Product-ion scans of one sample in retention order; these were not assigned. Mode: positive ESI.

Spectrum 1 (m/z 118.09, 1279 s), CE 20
above 30% of base peak | 118.09

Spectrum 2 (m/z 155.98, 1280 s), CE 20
above 30% of base peak | 98.98

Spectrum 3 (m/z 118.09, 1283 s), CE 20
above 30% of base peak | 118.09

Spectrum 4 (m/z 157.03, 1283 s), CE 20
above 30% of base peak | 98.98

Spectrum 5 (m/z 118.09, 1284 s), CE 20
above 30% of base peak | 118.09

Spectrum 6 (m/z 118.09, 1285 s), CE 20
above 30% of base peak | 118.09

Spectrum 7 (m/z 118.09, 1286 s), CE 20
above 30% of base peak | 118.09

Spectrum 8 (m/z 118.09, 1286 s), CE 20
above 30% of base peak | 118.09

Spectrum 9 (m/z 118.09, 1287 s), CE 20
above 30% of base peak | 118.09

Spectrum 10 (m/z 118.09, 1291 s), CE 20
above 30% of base peak | 118.09

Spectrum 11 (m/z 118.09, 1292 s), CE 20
above 30% of base peak | 118.09

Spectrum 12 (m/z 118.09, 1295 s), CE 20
above 30% of base peak | 118.09

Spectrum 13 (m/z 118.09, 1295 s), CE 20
above 30% of base peak | 118.09

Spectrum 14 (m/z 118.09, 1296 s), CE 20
above 30% of base peak | 118.09

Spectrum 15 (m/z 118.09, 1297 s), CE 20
above 30% of base peak | 118.09

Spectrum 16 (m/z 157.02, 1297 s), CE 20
above 30% of base peak | 98.98

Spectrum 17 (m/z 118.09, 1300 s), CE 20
above 30% of base peak | 118.09

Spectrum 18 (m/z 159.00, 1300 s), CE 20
above 30% of base peak | 98.98

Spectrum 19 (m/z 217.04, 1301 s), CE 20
above 30% of base peak | 98.98,116.99

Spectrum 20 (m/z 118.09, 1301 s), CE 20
above 30% of base peak | 118.09

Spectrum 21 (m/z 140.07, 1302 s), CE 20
above 30% of base peak | 83.03

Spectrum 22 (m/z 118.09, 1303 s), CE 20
above 30% of base peak | 118.09

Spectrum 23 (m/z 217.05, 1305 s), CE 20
above 30% of base peak | 98.98

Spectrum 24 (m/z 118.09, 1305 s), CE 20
above 30% of base peak | 118.09

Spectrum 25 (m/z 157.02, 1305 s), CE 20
above 30% of base peak | 98.98

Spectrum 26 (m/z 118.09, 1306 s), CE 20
above 30% of base peak | 118.09

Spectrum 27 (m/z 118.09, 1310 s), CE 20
above 30% of base peak | 118.09

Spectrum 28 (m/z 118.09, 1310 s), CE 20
above 30% of base peak | 118.09

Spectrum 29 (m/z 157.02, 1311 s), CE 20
above 30% of base peak | 98.98

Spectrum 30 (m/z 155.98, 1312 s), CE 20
above 30% of base peak | 98.98

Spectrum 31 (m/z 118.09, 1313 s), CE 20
above 30% of base peak | 118.09

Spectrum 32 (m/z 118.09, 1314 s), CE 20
above 30% of base peak | 118.09

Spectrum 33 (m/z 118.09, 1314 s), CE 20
above 30% of base peak | 118.09

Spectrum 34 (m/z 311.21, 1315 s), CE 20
above 30% of base peak | 311.21

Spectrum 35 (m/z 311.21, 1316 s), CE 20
above 30% of base peak | 311.21

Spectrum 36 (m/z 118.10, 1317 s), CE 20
above 30% of base peak | 118.09

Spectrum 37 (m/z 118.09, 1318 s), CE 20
above 30% of base peak | 118.09

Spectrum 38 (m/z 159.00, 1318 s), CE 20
above 30% of base peak | 98.98

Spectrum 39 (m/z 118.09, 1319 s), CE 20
above 30% of base peak | 118.09

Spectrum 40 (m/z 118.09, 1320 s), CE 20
above 30% of base peak | 118.09

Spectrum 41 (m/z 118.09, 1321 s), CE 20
above 30% of base peak | 118.09

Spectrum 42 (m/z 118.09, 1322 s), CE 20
above 30% of base peak | 118.09

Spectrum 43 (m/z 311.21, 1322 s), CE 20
above 30% of base peak | 311.21

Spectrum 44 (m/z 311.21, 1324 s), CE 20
above 30% of base peak | 311.21

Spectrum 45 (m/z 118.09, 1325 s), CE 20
above 30% of base peak | 118.09

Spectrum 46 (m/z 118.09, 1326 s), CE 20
above 30% of base peak | 118.09

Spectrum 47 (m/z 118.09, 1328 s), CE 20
above 30% of base peak | 118.09

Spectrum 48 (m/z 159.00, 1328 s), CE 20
above 30% of base peak | 98.98

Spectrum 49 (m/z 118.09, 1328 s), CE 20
above 30% of base peak | 118.09

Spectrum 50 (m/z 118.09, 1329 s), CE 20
above 30% of base peak | 118.09

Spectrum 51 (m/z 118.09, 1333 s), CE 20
above 30% of base peak | 118.09

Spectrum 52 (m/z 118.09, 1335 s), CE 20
above 30% of base peak | 118.09

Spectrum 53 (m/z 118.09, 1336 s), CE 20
above 30% of base peak | 118.09

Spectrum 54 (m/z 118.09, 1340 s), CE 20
above 30% of base peak | 118.09

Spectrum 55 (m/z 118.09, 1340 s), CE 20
above 30% of base peak | 118.09

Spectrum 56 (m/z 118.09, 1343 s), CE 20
above 30% of base peak | 118.09

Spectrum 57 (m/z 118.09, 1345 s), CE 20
above 30% of base peak | 118.09

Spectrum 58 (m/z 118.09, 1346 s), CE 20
above 30% of base peak | 72.08,118.09

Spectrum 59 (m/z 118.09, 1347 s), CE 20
above 30% of base peak | 118.09

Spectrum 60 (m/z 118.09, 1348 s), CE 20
above 30% of base peak | 118.09

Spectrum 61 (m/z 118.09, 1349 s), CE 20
above 30% of base peak | 118.09

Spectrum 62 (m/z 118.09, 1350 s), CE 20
above 30% of base peak | 118.09

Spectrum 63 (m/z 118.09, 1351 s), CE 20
above 30% of base peak | 118.09

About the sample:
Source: Homo sapiens
Acquired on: Bruker Impact II QqTOF
Study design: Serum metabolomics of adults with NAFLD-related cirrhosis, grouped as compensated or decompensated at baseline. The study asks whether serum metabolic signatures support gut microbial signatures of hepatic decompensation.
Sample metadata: method: HILIC; SeQuant ZIC-pHILIC Column; Bruker Impact II QqTOF; material: serum; clinical group: compensated NAFLD-related cirrhosis; chromatography: HILIC; SeQuant ZIC-pHILIC Column
Data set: Cirrhosis-related metabolomics study
